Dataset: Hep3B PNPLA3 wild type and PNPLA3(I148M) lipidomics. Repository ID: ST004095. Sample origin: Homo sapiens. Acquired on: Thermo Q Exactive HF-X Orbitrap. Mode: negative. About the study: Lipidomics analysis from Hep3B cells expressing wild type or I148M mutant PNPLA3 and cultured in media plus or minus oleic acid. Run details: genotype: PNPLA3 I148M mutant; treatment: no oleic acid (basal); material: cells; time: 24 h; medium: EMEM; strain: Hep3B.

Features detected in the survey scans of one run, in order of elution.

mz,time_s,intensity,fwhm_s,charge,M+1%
215.8681,50,2.9e5,4,-,-
217.8652,50,2.0e5,4,-,-
213.9633,51,5.4e4,5,-,-
238.9315,52,2.0e5,4,-,-
306.9190,52,1.9e5,4,-,-
231.9918,52,1.2e5,5,-,-
217.9760,52,1.1e5,5,-,-
374.9064,52,9.8e4,5,-,-
442.8939,52,9.0e4,6,-,-
308.9162,52,5.8e4,4,-,-
240.9285,52,4.9e4,5,-,-
376.9035,52,3.9e4,7,-,-
296.8902,52,3.7e4,5,-,-
214.5195,52,3.5e4,15,-,-
568.8398,52,3.4e4,5,-,-
384.9353,53,2.6e5,5,-,-
202.9283,53,2.3e5,5,-,-
226.9656,53,1.8e5,6,1,13
302.1010,53,1.7e5,7,1,10
452.9226,53,1.7e5,6,-,-
520.9101,53,1.6e5,7,-,-
242.9433,53,1.5e5,15,-,-
242.0796,53,1.0e5,7,-,-
656.8853,53,9.1e4,7,-,-
214.0481,53,8.7e4,7,-,-
510.8811,53,7.2e4,7,-,-
294.9533,53,6.7e4,6,-,-
310.9309,53,6.2e4,10,-,-
362.9410,53,5.8e4,7,-,-
213.0149,53,5.7e4,7,-,-
578.8690,53,5.7e4,7,-,-
264.9343,53,5.4e4,4,-,-
646.8564,53,4.7e4,7,-,-
332.9220,53,4.0e4,4,-,-
714.8440,53,4.0e4,7,-,-
588.8975,54,1.2e5,8,1,17
249.0225,54,6.6e4,9,-,-
298.9428,54,5.4e4,7,-,-
724.8729,54,5.0e4,9,-,-
792.8607,54,3.6e4,7,-,-
248.9020,54,1.5e5,8,1,8
219.8782,54,7.1e4,10,-,-
221.8784,54,4.3e4,10,-,-
224.8798,54,4.1e4,11,-,-
365.1393,54,3.4e4,7,-,-
222.8778,55,1.1e5,9,-,-
263.0383,55,7.5e4,6,-,-
220.8771,55,6.3e4,10,-,-
216.8792,55,5.6e4,10,-,-
259.0974,55,5.3e4,8,-,-
218.8775,55,3.7e4,13,-,-
219.0485,55,3.6e4,7,-,-
351.1238,56,1.5e5,6,1,17
211.0760,56,5.0e4,7,-,-
457.1656,56,4.4e4,5,-,-
238.0718,56,4.1e4,7,-,-
239.0921,56,4.0e4,8,-,-
447.1342,57,2.0e5,7,1,24
429.0800,57,1.9e5,6,1,28
333.1131,57,1.8e5,11,1,21
517.2019,57,1.8e5,10,1,36
211.0971,57,9.8e4,8,1,11
335.1288,57,8.8e4,8,1,23
729.2853,57,3.6e4,9,1,66
242.1759,58,2.0e5,8,1,16
419.1111,58,1.8e5,10,1,24
525.1528,58,1.0e5,11,1,32
623.2440,58,9.7e4,7,1,53
435.1723,58,8.0e4,10,-,-
439.1561,58,7.2e4,18,1,25
229.0867,58,5.8e4,9,-,-
257.0818,58,5.8e4,10,1,26
514.8930,58,4.1e4,10,-,-
631.1950,58,4.0e4,8,1,35
441.1712,58,3.7e4,9,1,28
363.1239,58,3.5e4,10,-,-
473.1814,59,1.2e5,9,-,-
491.1923,59,1.1e5,12,1,28
582.8805,59,3.4e4,9,-,-
285.0768,60,2.8e5,7,1,16
266.9889,60,9.7e4,9,1,18
255.0663,60,5.0e4,12,1,20
922.4808,61,7.5e4,10,1,49
344.1172,61,4.1e4,4,-,-
445.1866,61,3.4e4,9,-,-
213.0553,62,1.4e5,8,1,13
295.1550,62,1.2e5,8,1,19
319.0974,63,3.5e4,14,-,-
313.0693,64,9.1e4,8,1,17
505.0487,65,7.9e4,6,1,33
433.1404,65,6.0e4,6,1,37
447.1063,66,3.8e4,10,-,-
423.1636,67,2.1e5,7,1,25
459.2025,67,9.6e4,10,1,35
679.1357,67,3.5e4,13,1,25
300.0964,68,2.1e5,256,-,-
407.1686,68,2.0e5,7,-,-
271.0159,68,2.0e5,10,1,7
232.9863,68,1.8e5,9,-,-
401.1791,68,1.1e5,5,1,18
384.9353,68,9.9e4,9,-,-
210.8836,68,9.5e4,10,-,-
236.1051,68,9.0e4,9,1,18
365.1067,68,6.9e4,5,-,-
212.8814,68,6.4e4,10,-,-
579.0668,68,5.2e4,8,1,51
527.1899,68,5.0e4,7,1,34
348.9540,68,5.0e4,9,-,-
239.0669,69,4.8e4,13,-,-
532.2615,69,4.7e4,8,-,-
299.9190,69,3.9e4,13,-,-
235.1700,69,3.8e4,9,-,-
221.1544,70,5.9e4,8,-,-
499.1717,70,5.6e4,10,1,22
308.1502,70,4.8e4,8,-,-
264.9343,70,4.2e4,9,-,-
239.1286,70,3.1e5,8,1,14
297.1528,70,1.9e5,7,1,19
294.1792,70,7.0e4,10,-,-
408.1720,70,4.0e4,7,-,-
475.1971,70,3.5e4,21,-,-
242.0820,72,1.7e5,8,1,14
236.1415,72,4.0e4,9,-,-
356.0753,72,3.9e4,8,1,23
308.0751,73,7.1e4,9,1,16
387.2864,74,1.6e5,9,1,24
293.1395,80,7.8e4,11,1,26
433.1406,80,3.5e4,5,1,25
353.2004,81,1.9e5,7,1,18
208.0974,81,3.7e4,9,-,-
397.2264,84,9.9e4,9,-,-
388.1555,84,8.9e4,11,-,-
502.1486,84,3.9e4,11,1,30
280.1554,87,6.0e4,11,-,-
441.2527,87,4.5e4,12,-,-
325.1842,89,3.0e5,16,1,21
233.1544,90,5.1e4,9,1,13
279.1636,91,3.6e4,8,-,-
619.2889,94,7.0e4,5,1,34
498.2626,94,4.5e4,6,1,35
315.2539,96,6.8e4,17,1,20
346.1448,97,2.7e5,10,-,-
482.1253,97,3.5e4,12,1,37
353.2004,98,2.8e5,7,1,17
415.3177,98,5.7e4,8,1,25
221.1544,98,4.3e4,10,1,20
347.1483,100,7.6e4,10,-,-
397.2264,103,1.8e5,7,1,20
512.2993,105,1.9e5,8,1,26
441.2526,105,9.8e4,6,1,24
339.1998,106,1.4e5,25,1,22
391.2855,106,7.7e4,12,1,26
424.2469,107,4.9e4,7,-,-
485.2789,107,4.8e4,7,1,28
405.1859,109,2.1e5,12,1,31
524.2783,109,1.1e5,7,1,31
612.3306,109,4.5e4,14,-,-
250.1447,111,8.2e4,10,-,-
538.3150,112,2.6e5,12,1,31
588.3307,112,1.1e5,10,1,31
450.2626,114,9.9e4,7,1,23
564.3307,115,6.8e4,18,1,31
471.2669,117,9.0e4,7,1,37
552.2733,117,6.7e4,7,1,31
476.2781,118,5.1e4,6,1,23
528.2732,124,1.1e5,7,1,27
483.2729,124,1.4e5,7,1,24
526.3150,125,1.3e5,8,1,25
264.1605,128,2.1e5,18,1,17
337.2054,128,1.4e5,7,1,17
378.1534,128,4.9e4,16,-,-
438.2626,128,3.7e4,7,1,32
552.3308,134,5.5e4,10,-,-
451.1256,135,6.6e4,11,1,29
464.2781,138,5.4e4,8,1,25
381.2316,142,1.1e5,6,1,17
495.1883,147,2.4e5,5,1,35
381.1953,147,5.9e4,6,1,20
425.2577,148,6.5e4,7,1,29
228.9054,150,7.2e4,11,-,-
446.9055,152,4.6e4,25,-,-
271.0159,153,1.8e5,27,-,-
384.9351,153,9.9e4,26,-,-
348.9540,153,4.7e4,16,-,-
608.3179,153,2.1e5,10,1,31
670.2886,153,5.6e4,10,-,-
299.2015,153,5.6e4,8,-,-
469.2837,153,4.7e4,5,-,-
744.2935,153,4.0e4,8,-,-
232.9863,154,1.8e5,26,-,-
676.3057,154,9.2e4,5,-,-
1035.6637,154,4.9e4,6,-,-
540.5634,154,4.7e4,12,-,-
264.9342,154,4.1e4,21,-,-
214.5122,155,1.1e5,14,-,-
806.2640,155,3.5e4,6,-,-
299.9189,156,1.5e5,17,-,-
359.0707,156,6.2e4,19,-,-
447.2750,156,5.3e4,13,-,-
203.0596,156,3.9e4,25,-,-
